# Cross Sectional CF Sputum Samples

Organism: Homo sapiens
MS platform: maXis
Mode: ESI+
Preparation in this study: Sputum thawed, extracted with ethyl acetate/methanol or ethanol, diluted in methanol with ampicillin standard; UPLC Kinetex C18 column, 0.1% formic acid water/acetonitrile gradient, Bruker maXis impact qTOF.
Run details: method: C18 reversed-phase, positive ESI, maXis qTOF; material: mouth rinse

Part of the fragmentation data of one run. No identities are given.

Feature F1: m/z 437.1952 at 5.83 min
119.0828 10
120.0849 8
135.0036 12
137.9646 6
145.1015 11
206.9713 7
210.9311 7
227.0405 7
228.0151 9
240.8587 7
255.7778 12
292.9182 6
293.0645 8
296.9227 7
303.1226 6
304.1287 7
323.0805 7
352.9967 10
388.8179 7
399.1718 8
435.1455 10
437.1938 100

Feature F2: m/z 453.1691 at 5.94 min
147.0452 9
172.0322 7
231.7797 8
245.7486 6
266.9647 7
267.7448 7
267.8066 7
271.1744 6
278.0595 10
280.3282 10
281.1026 8
307.1173 7
315.8533 8
325.3677 8
331.9303 10
360.7250 6
435.9045 7
437.1935 100
437.2545 7
438.2009 23
438.2652 6
439.1955 19

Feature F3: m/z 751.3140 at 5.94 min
124.9985 7
158.9063 7
184.0724 12
185.0743 8
197.0238 9
233.0253 7
302.8714 9
331.3475 7
337.1051 30
340.2787 8
437.1939 100
437.2503 7
438.2033 41
439.2017 15
468.8192 8
509.8654 7
512.0358 8
514.1162 7
540.0974 7
711.1752 7
720.7176 7
749.6447 8

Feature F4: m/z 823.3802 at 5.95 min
184.0842 12
279.9655 9
347.2200 9
372.9045 9
374.7686 8
406.0083 8
410.2251 8
412.0833 8
437.1953 100
437.2722 9
438.1966 21
438.2943 11
439.1976 18
440.2127 8
518.7920 8
524.8225 8
538.7261 8
594.8727 9
671.1208 7
685.0247 9
694.0397 7
736.8384 8

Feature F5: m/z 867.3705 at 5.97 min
80.9531 6
119.0891 8
129.1213 6
167.0392 6
184.0678 5
191.0343 6
249.0064 6
383.1737 5
428.7534 7
437.1942 10
453.1683 100
453.9890 5
454.1723 51
455.1698 16
456.9673 5
608.1675 6
621.2432 5
668.1263 5
678.4737 5
752.9078 5
770.8501 5
832.8433 5

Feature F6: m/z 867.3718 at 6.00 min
437.2010 10
438.2107 5
453.1688 100
454.1695 36
455.1634 14
456.1704 5

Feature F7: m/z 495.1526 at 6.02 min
48.9387 12
119.0855 8
154.9417 11
173.8018 9
229.0124 7
280.8806 8
281.2139 10
287.1253 6
288.9539 6
295.0788 10
303.1202 14
311.2622 13
426.1106 9
437.1917 100
437.2788 11
437.3579 6
438.1881 13
439.1641 6
439.2110 14
440.1979 6
471.1631 7
477.0368 9

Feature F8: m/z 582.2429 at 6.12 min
100.9497 7
119.0826 10
124.0866 9
134.9965 8
160.0283 9
167.0546 11
172.0581 7
214.8814 6
292.9313 8
302.9057 6
314.7834 8
315.1397 7
368.8422 6
424.8148 7
432.4040 9
437.1943 100
438.1959 18
439.1912 8
439.2220 7
440.1953 8
440.9615 8
521.1531 9

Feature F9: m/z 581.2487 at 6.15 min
98.9741 12
162.0059 12
219.1011 13
242.0724 10
246.9777 11
277.7045 11
317.1580 10
329.9987 12
331.0070 12
354.7126 11
370.0763 14
375.9814 9
378.8857 11
437.1931 100
438.1938 27
453.2944 9
455.1841 11
456.0964 14
493.1310 11
500.7266 10
521.1531 10
549.2829 11

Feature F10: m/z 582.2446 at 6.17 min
135.0034 13
172.0373 11
204.9768 13
269.0701 13
293.1662 10
298.0573 9
302.9403 14
303.1217 10
304.1163 15
326.7710 9
336.7682 11
355.0198 13
361.0684 10
372.1943 11
393.1728 14
416.8911 13
437.1914 100
438.1989 60
439.2059 10
534.7556 10
543.9985 10
546.0266 10

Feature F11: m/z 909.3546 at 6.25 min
154.9938 7
206.9454 6
231.0145 6
340.9070 5
424.9052 6
437.1939 100
438.1965 30
439.2008 7
440.2116 5
453.1635 4
471.1730 11
473.1677 5
490.1208 4
491.1267 5
494.3196 6
495.1646 8
496.1556 7
499.1701 7
509.1638 8
553.9288 5
569.0683 5
874.3614 5

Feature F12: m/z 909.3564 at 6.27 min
135.0820 7
209.1274 6
214.0228 7
260.0075 6
260.9476 7
280.0652 6
324.1496 7
342.0936 7
365.1407 8
437.1944 100
438.2005 20
453.1636 19
491.1436 12
492.1290 6
495.1530 20
496.0936 8
496.1522 11
497.1514 12
499.1660 14
518.3527 7
582.9568 8
670.1425 6

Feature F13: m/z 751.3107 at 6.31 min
119.0868 6
120.0020 6
180.9151 5
184.0705 15
216.9672 5
256.7481 5
303.9654 6
333.0864 7
337.0200 6
337.1063 78
338.1058 16
339.1071 5
339.2645 5
339.2999 9
361.2762 5
437.0754 5
437.1963 100
437.2649 5
438.1958 32
439.4601 5
511.1271 6
538.1675 6

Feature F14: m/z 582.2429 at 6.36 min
140.1539 9
159.0038 12
167.0450 7
168.0967 13
209.0668 10
260.0906 8
300.8505 11
301.1712 9
303.1200 8
304.1316 10
311.1469 10
333.0826 8
427.0754 8
437.1947 100
438.1965 26
438.2583 15
439.2003 21
453.1674 10
469.0467 11
484.1665 9
485.0636 16
492.1602 8

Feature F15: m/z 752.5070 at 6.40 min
119.0870 7
133.0060 8
156.1218 8
168.0994 6
185.0806 6
199.1613 7
230.0998 7
337.1068 74
337.1476 7
338.1088 15
338.3031 64
339.3041 16
340.1976 6
394.1865 6
437.1169 9
437.1928 100
438.1948 20
438.2337 10
439.2022 6
465.3858 7
684.0150 7
748.6155 8

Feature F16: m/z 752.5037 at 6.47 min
173.8043 17
184.0681 22
186.0717 20
195.1057 17
246.2284 17
252.9144 22
321.1355 23
333.4128 18
336.9198 26
337.1066 100
338.3041 19
340.3057 19
417.0329 19
437.1908 85
438.2008 26
439.2056 20
441.0240 21
480.9872 19
577.5212 19
643.1800 18
645.8497 19
714.9431 18

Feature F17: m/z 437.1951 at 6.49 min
113.0016 6
135.0820 6
154.9393 6
197.1968 5
227.1032 4
229.9552 5
250.3037 4
250.9363 5
255.0436 5
256.2610 5
263.7811 5
264.7118 5
281.8345 4
283.2346 6
303.1219 34
311.1051 4
311.1963 4
323.1552 5
332.1475 5
414.1438 4
435.2612 6
437.1949 100

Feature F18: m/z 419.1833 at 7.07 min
84.9633 7
93.0881 7
107.0873 9
119.0850 10
150.0983 10
153.0130 9
158.9540 8
162.0998 7
215.0217 7
215.0683 9
249.0758 7
270.2914 7
281.1144 8
305.1384 7
306.0872 8
321.1290 7
322.1379 8
332.2276 9
361.1596 8
362.1652 7
417.2733 9
419.1808 100

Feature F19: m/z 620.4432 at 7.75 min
134.0813 24
177.1146 24
189.0123 28
244.9330 17
285.0579 16
312.7943 25
337.0935 21
343.2163 18
349.2086 18
351.1281 16
354.0696 24
377.1703 16
422.8961 19
431.9790 16
439.1815 21
484.4474 17
522.8618 17
591.5903 17
599.5611 30
602.0998 18
602.2657 16
620.4427 100

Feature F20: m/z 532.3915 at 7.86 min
153.0598 36
174.1457 20
193.8255 26
196.8623 22
265.1201 27
270.2917 34
278.0499 27
282.9207 18
298.3120 29
349.1940 26
355.3653 29
361.1637 24
365.9320 15
381.1150 36
387.7489 27
416.0685 27
461.4285 30
471.2420 21
495.3067 17
499.3276 24
523.6990 30
532.3856 100

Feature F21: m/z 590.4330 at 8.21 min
97.0987 15
117.0869 15
129.1374 18
223.1485 19
234.0980 17
264.2564 17
275.2361 12
301.1582 17
308.9704 21
315.0028 14
339.3494 15
373.2582 14
391.8700 13
459.3256 13
473.4280 14
495.1031 16
513.0716 15
521.1362 17
531.2137 13
539.8347 14
576.7825 15
590.4316 100

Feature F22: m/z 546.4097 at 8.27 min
105.0145 28
133.0635 18
135.0039 21
162.0492 20
203.0860 26
217.0524 36
218.0816 24
277.1852 17
277.9669 22
329.2053 32
333.9110 27
349.1863 28
351.1094 17
357.9330 21
360.1403 21
391.0674 18
393.2838 18
398.4772 15
427.1091 25
429.0258 28
532.2081 24
546.4108 100

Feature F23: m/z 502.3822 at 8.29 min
83.0829 10
135.1146 12
147.1152 16
148.9632 18
170.0798 18
184.8917 11
216.2566 8
262.9073 14
262.9460 12
295.9748 10
301.9590 14
305.1524 12
312.2673 20
337.1045 12
347.1351 15
354.2792 9
360.1367 16
388.3440 14
392.9765 12
421.2299 11
431.6776 11
502.3790 100

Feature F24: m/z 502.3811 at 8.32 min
104.0086 72
128.0642 59
135.0035 47
136.1355 56
162.0467 58
169.0314 43
170.0383 39
171.1028 33
175.0176 48
183.0635 44
242.2213 41
247.9351 50
301.2132 30
327.1562 63
354.2641 37
363.1079 28
369.8132 42
441.2712 42
455.8044 32
456.3563 36
482.4412 50
502.3800 100

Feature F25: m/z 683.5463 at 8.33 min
76.9564 10
133.0864 12
140.1400 8
176.0606 8
177.1199 12
202.8339 9
253.7724 10
261.0667 8
314.7839 10
329.7826 7
352.1122 7
353.2684 100
353.3293 14
354.2711 36
355.2263 8
372.1028 8
373.0007 9
386.9934 8
511.1324 8
553.9529 8
559.6475 8
610.3127 8

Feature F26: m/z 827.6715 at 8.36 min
104.1099 7
107.9643 8
121.1044 9
124.0535 8
134.9989 7
146.9785 12
170.0563 7
184.0727 100
185.0778 19
265.2751 8
289.0185 7
325.2100 9
385.2745 10
472.9173 7
494.8991 8
574.1638 7
709.5181 20
712.2360 9
768.5863 14
770.6026 9
824.6584 12
825.6632 14

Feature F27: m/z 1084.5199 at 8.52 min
119.0849 9
237.1493 10
238.1759 11
319.1406 9
372.8316 9
420.8788 12
421.4174 9
502.6508 10
532.2794 30
532.3746 12
533.2826 15
553.2595 100
553.3276 10
554.2587 50
555.2789 11
673.1516 10
768.5851 10
769.5652 12
786.4827 10
795.6011 11
898.4974 10
1053.1355 9

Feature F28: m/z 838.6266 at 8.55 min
86.0976 16
120.9645 21
184.0719 100
205.1140 15
229.9796 14
239.2295 18
310.1559 19
522.6300 14
553.2695 21
577.5214 36
578.5241 21
631.6180 14
652.6190 29
709.5170 22
748.4896 15
749.4962 15
768.5965 24
769.5828 14
776.5832 21
835.6547 16
836.6855 16
838.6335 32

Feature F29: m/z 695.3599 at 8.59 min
148.1199 12
200.9497 12
236.9411 15
307.1696 17
337.0222 13
383.1079 12
393.0873 15
394.9885 12
399.2114 13
401.7415 13
524.0394 12
553.2550 43
554.2755 15
571.7179 14
577.5316 14
581.2457 100
582.2537 31
582.3476 17
637.3073 89
637.3812 14
638.3039 35
659.2864 24

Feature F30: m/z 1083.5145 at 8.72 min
119.0915 11
137.1346 8
216.9323 11
280.9944 11
352.2278 8
397.1805 8
553.2573 100
554.2630 45
554.3319 10
555.2631 29
573.2307 10
733.5186 11
737.5999 10
751.5186 10
768.5976 22
769.5812 15
793.6071 9
809.5854 9
855.5430 9
867.0419 9
928.5745 10
1020.6613 9

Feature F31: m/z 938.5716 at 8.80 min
112.1326 19
165.9234 14
180.0925 14
221.1722 23
266.1692 14
350.9003 14
362.3069 22
487.9183 17
551.4938 14
553.2557 100
554.2592 16
555.2642 22
577.3209 14
693.0601 14
762.1544 14
768.5876 25
783.5837 14
795.5914 27
796.6105 36
812.5792 14
841.8342 14
921.0046 14

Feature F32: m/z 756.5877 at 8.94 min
104.1113 9
111.1183 5
137.9762 6
146.9794 7
164.0111 5
184.0713 100
185.0667 5
204.0845 6
214.0694 6
237.1675 5
334.3177 6
339.2904 20
340.3054 5
365.3130 9
367.2903 6
389.3157 5
452.7364 5
471.0125 6
488.3183 6
550.5235 7
592.5814 8
689.0211 7

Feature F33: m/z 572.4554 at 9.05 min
88.0807 12
104.0207 7
146.0585 9
175.0385 11
184.7996 11
199.9843 9
208.1053 9
210.0801 9
216.7712 13
217.1372 9
250.0774 12
254.0479 7
270.2798 100
271.2770 26
273.1815 7
277.1386 8
277.1784 8
298.9746 10
412.4143 11
501.3056 6
555.4302 12
572.4543 99

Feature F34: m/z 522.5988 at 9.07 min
169.1244 3
176.0724 4
184.0735 3
207.1229 4
219.2015 3
224.8741 4
230.9271 3
259.9725 4
270.3177 9
316.1857 3
339.2246 3
381.3126 3
389.2924 4
411.1519 4
439.0773 5
446.6997 3
450.8352 3
458.9077 3
481.0971 3
520.3918 4
520.5752 4
522.5995 100

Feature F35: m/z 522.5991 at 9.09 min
62.0718 3
146.0609 3
162.9919 3
168.0403 4
184.0680 3
184.8874 3
212.0469 3
234.0125 4
270.3120 5
271.3146 4
274.7412 4
335.1943 3
354.2377 3
381.2928 3
398.1198 3
399.6722 3
434.3453 3
439.1938 3
445.1799 3
500.3802 3
520.5703 3
522.5991 100

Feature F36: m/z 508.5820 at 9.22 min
80.9855 10
87.9762 13
89.0572 13
95.0839 10
97.1044 12
151.9944 14
167.0422 11
177.0645 12
178.9423 11
184.8929 12
187.0171 10
236.1282 10
242.8562 12
249.1043 11
256.2679 10
256.3062 14
265.0586 10
375.1273 14
382.3385 16
387.4750 11
444.1536 14
508.5847 100

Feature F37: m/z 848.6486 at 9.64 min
86.1178 4
158.9626 7
184.0316 4
184.0707 100
185.0782 5
226.0388 5
230.1389 43
231.0600 5
231.1260 5
311.2911 4
495.2706 4
577.5152 5
784.6017 6
785.5364 6
787.5559 6
789.5737 4
790.5760 4
846.6226 5
848.6442 12

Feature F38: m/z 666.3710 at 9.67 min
46.9992 12
147.1139 20
148.0111 14
192.0471 14
215.1385 13
216.9236 13
244.9997 12
263.0200 12
271.1996 16
272.2089 15
279.1153 28
303.0238 11
335.1802 21
397.0577 11
433.1445 16
509.1815 27
565.2498 24
566.2612 14
566.3880 12
621.3105 100
622.3140 56
623.3116 16

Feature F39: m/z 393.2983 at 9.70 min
106.0109 11
108.9850 8
120.9884 9
121.0322 10
146.0057 11
149.0231 100
150.0239 30
179.0671 9
184.8807 11
211.1389 5
226.9446 8
227.1993 8
237.1278 11
277.0328 5
281.1743 12
296.1387 8
350.1600 6
391.2873 9

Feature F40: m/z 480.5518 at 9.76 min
85.1009 11
132.9856 9
138.0652 10
143.1067 7
155.9608 8
162.9971 7
177.1200 7
178.0101 11
184.8891 15
194.1522 8
221.1515 8
226.2177 11
230.1365 6
279.1415 9
285.0177 8
285.3501 9
308.2964 10
337.0994 10
367.1765 10
375.2542 7
466.2450 7
480.5511 100

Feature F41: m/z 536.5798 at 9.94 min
85.9741 10
105.0023 10
133.0911 10
135.0476 13
139.1440 9
150.1057 12
176.0607 11
178.0127 9
200.1645 11
218.9192 11
237.9737 10
244.8522 12
265.0908 9
282.2770 28
284.2969 17
299.3084 19
300.3066 12
359.2243 12
383.9181 12
533.8469 13
534.9681 10
536.5793 100

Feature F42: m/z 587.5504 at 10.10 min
87.9763 11
109.0017 11
177.0866 15
179.0993 9
184.8885 10
189.1054 9
190.0552 9
216.9245 11
218.0731 9
226.9542 11
255.9816 12
256.9112 9
264.2760 10
294.2095 10
302.9550 11
353.9316 9
367.2643 9
415.2702 11
425.3571 9
430.0480 10
584.4902 9
587.5468 100

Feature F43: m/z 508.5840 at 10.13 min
87.9837 11
104.0087 14
136.1287 10
184.8864 11
233.1349 13
234.9932 13
254.2353 12
258.0692 12
264.9875 11
265.9041 10
270.9916 12
278.1727 13
286.1165 11
302.8235 11
324.9131 10
429.1745 10
429.4093 11
432.1614 12
442.3122 15
453.2958 12
492.5518 13
508.5848 100

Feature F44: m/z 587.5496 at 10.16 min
160.0385 12
160.1064 9
175.9681 12
184.8888 9
191.0235 10
198.0128 8
206.8940 10
226.9565 10
227.9549 12
250.8797 13
260.8705 12
295.9103 11
315.1682 9
342.9104 8
358.1056 9
364.8863 8
367.8162 8
382.8627 8
390.0377 10
405.1434 9
437.4124 11
587.5499 100

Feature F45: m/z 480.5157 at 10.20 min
88.0768 6
102.0935 6
105.0675 6
130.1218 5
156.1767 5
176.0605 5
198.2144 6
210.8906 6
222.1783 6
226.8728 5
228.2281 14
229.2716 5
256.2600 33
257.2753 8
298.9884 5
300.1652 5
309.1169 6
312.3232 6
365.9468 7
380.8197 6
438.3943 6
480.5143 100

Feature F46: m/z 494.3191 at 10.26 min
96.9203 39
175.0542 40
184.8861 35
211.0378 42
218.9984 35
233.0313 34
242.8487 39
283.2647 44
307.1056 35
309.1034 64
322.9946 48
330.0170 36
354.0431 36
365.1669 100
383.1779 55
388.8177 35
400.9927 37
421.2393 41
421.3029 39
450.3749 41
477.2891 41
492.5419 54

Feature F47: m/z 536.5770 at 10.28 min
80.9496 4
97.1161 5
147.0162 4
162.0187 4
162.0567 4
162.9969 4
176.0736 4
184.8807 4
185.1538 4
186.1831 5
219.0984 4
251.1253 5
270.3123 6
281.2908 8
282.2787 12
284.2928 13
292.9690 6
299.2987 5
360.2418 4
453.1256 5
492.5578 5
536.5792 100

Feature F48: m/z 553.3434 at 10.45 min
132.0519 14
133.0841 15
148.0087 16
186.0097 17
198.9933 16
205.1023 15
242.8436 15
242.9365 16
284.0920 14
295.2740 15
296.2552 17
311.8843 15
416.3074 14
441.2123 20
442.2134 16
497.2773 100
498.2821 57
515.2860 24
536.5922 14
541.4521 13
550.6288 62
551.6365 32

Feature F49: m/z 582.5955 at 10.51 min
107.0863 14
162.0506 13
191.8986 13
198.8577 12
199.1618 15
216.9209 27
218.9158 12
252.8710 24
253.0860 13
267.1796 13
281.2961 32
282.2796 100
283.2816 29
286.3183 16
287.9689 12
298.0650 14
298.2675 12
299.3060 80
300.3117 13
536.5793 16
538.5547 16
579.3750 12

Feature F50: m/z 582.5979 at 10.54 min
90.9790 12
136.0056 9
136.1169 9
139.1698 13
147.0164 9
154.0204 11
164.9189 12
174.9729 10
192.8386 10
229.9525 11
252.8720 10
281.2942 19
282.2780 100
283.2801 9
299.3036 27
300.2988 18
306.3168 10
310.3170 9
380.9556 12
457.1933 9
536.5508 9
537.5509 9

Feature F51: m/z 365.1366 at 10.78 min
80.9484 100
82.9417 31
90.9791 66
100.0791 37
125.0454 39
131.0056 32
134.9992 26
138.9028 24
148.0839 28
160.0338 24
162.9998 30
184.8869 35
203.1202 32
249.0949 30
263.1236 26
271.1913 28
281.1248 33
296.1495 28
303.3046 37
308.1779 27
321.1722 26
323.1918 29

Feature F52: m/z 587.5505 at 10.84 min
150.0568 8
164.9136 6
176.0631 7
182.1205 7
190.9630 7
200.8793 6
216.9263 12
226.9472 7
231.0176 10
258.0527 7
283.2856 8
304.1667 7
314.8260 7
315.1541 7
327.1954 8
347.7758 8
378.0237 8
383.0962 7
443.3948 8
474.0201 7
585.5344 11
587.5508 100

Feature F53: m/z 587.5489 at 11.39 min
140.8987 12
148.0148 9
158.9671 11
159.9655 10
195.0115 9
210.1925 11
216.9222 18
217.0815 13
221.0536 10
226.9522 21
233.0252 18
247.0998 12
303.1516 12
320.8581 11
371.7958 10
405.9601 9
452.9395 10
455.1422 10
458.9117 12
475.7920 10
519.1995 11
587.5500 100

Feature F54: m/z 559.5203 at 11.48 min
87.9799 18
90.9780 25
111.0912 14
125.0987 13
134.0331 12
146.1548 14
168.0353 13
176.0686 14
184.8891 25
195.9680 12
204.9137 13
208.8904 18
216.9181 32
236.1037 14
246.0108 12
252.8740 12
331.2285 12
379.1769 13
425.0085 12
445.1217 13
457.0235 13
559.5179 100

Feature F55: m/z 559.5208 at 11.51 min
90.9753 14
97.1008 15
147.0044 13
158.9628 29
194.0971 15
206.8889 18
216.9237 20
218.9226 11
226.9477 14
228.9923 13
233.0293 14
240.9828 13
250.9183 12
256.8160 12
310.8328 12
311.8851 16
311.9272 12
334.1989 13
359.1534 13
384.8582 16
389.1248 13
559.5179 100

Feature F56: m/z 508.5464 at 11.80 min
79.0562 13
104.0056 14
132.0041 12
144.9916 14
148.0065 13
172.1264 13
175.1151 17
184.8865 13
202.9644 15
208.0426 13
216.9209 21
224.8595 13
254.0458 12
254.2785 23
256.0167 12
256.2650 13
283.0881 13
341.1942 12
379.0882 12
475.2945 15
505.5127 13
508.5502 100

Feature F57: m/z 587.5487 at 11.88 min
87.9819 13
90.9782 15
127.0961 13
132.9858 13
158.9649 17
165.0749 13
176.0477 15
189.0263 22
204.9291 17
216.9227 16
217.9881 13
219.9266 15
226.9501 44
254.9841 13
265.7875 13
291.9907 13
320.0013 14
336.9809 14
382.8677 15
431.8765 13
519.3186 13
587.5542 100

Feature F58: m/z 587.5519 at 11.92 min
90.9761 17
134.0183 19
177.0620 9
190.9333 11
203.0409 11
208.8894 10
221.9181 10
226.9479 12
239.9869 9
242.8533 11
245.9393 9
256.0199 9
266.0371 11
293.9199 10
294.8544 10
312.9284 11
342.9518 10
343.0880 11
357.8696 12
359.0137 9
447.2553 11
587.5514 100

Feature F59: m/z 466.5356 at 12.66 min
90.9751 6
135.0039 6
158.9605 7
162.0490 12
176.0657 4
184.9753 4
185.8903 4
202.0445 5
206.0684 7
214.2520 5
216.9204 7
220.9797 7
242.2807 8
253.0981 5
295.1883 5
320.3490 5
337.1041 7
341.2081 5
348.3358 8
360.1060 6
384.3462 4
466.5341 100

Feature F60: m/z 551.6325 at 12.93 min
90.9770 16
107.0820 14
107.9621 13
134.0167 15
147.0114 16
148.0061 13
156.9452 13
158.9611 15
167.0470 18
170.0355 16
191.0235 14
193.0206 13
216.9220 14
252.2007 14
286.2941 14
298.3483 25
338.3901 17
508.4971 13
508.5477 27
509.5448 15
549.3580 13
551.6326 100

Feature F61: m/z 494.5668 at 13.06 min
90.9764 9
107.9642 7
116.0565 9
158.9614 6
162.9960 8
164.8753 7
167.9604 7
174.9517 6
176.0595 8
184.8856 15
202.9074 6
226.9470 7
230.9814 7
233.0315 7
242.2799 6
268.2948 6
270.3181 10
290.9582 9
295.0967 8
307.1052 6
334.9942 8
494.5674 100

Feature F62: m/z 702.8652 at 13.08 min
89.0627 15
106.9483 16
107.9684 14
158.9610 19
162.0213 15
190.0137 15
216.9225 31
226.9494 100
233.0235 14
270.8439 15
270.9846 16
280.9842 16
284.8093 15
298.9677 23
325.2135 14
362.9220 14
400.8256 14
425.0448 14
480.7438 14
520.8996 16
570.6631 15
667.4694 16

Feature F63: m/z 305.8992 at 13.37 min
84.9558 16
115.9622 14
152.1288 15
173.8647 16
177.8559 16
180.8862 37
190.8670 53
193.8697 15
194.8698 15
196.8962 15
197.8891 25
199.8678 26
207.1198 15
208.8801 52
213.8879 30
215.8998 42
218.8622 16
226.8922 100
243.9070 15
251.8642 15
254.8861 23
282.8828 16

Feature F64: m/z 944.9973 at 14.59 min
165.9242 55
444.8001 51
448.0048 65
478.8690 59
480.7938 44
502.7553 100
534.9146 62
608.8228 48
619.7954 61
627.8787 65
634.6164 56
661.7170 68
694.7288 52
731.7079 45
744.9850 55
765.8451 47
780.7485 56
800.7437 90
832.5262 51
850.7500 61
868.7374 65
945.0109 68
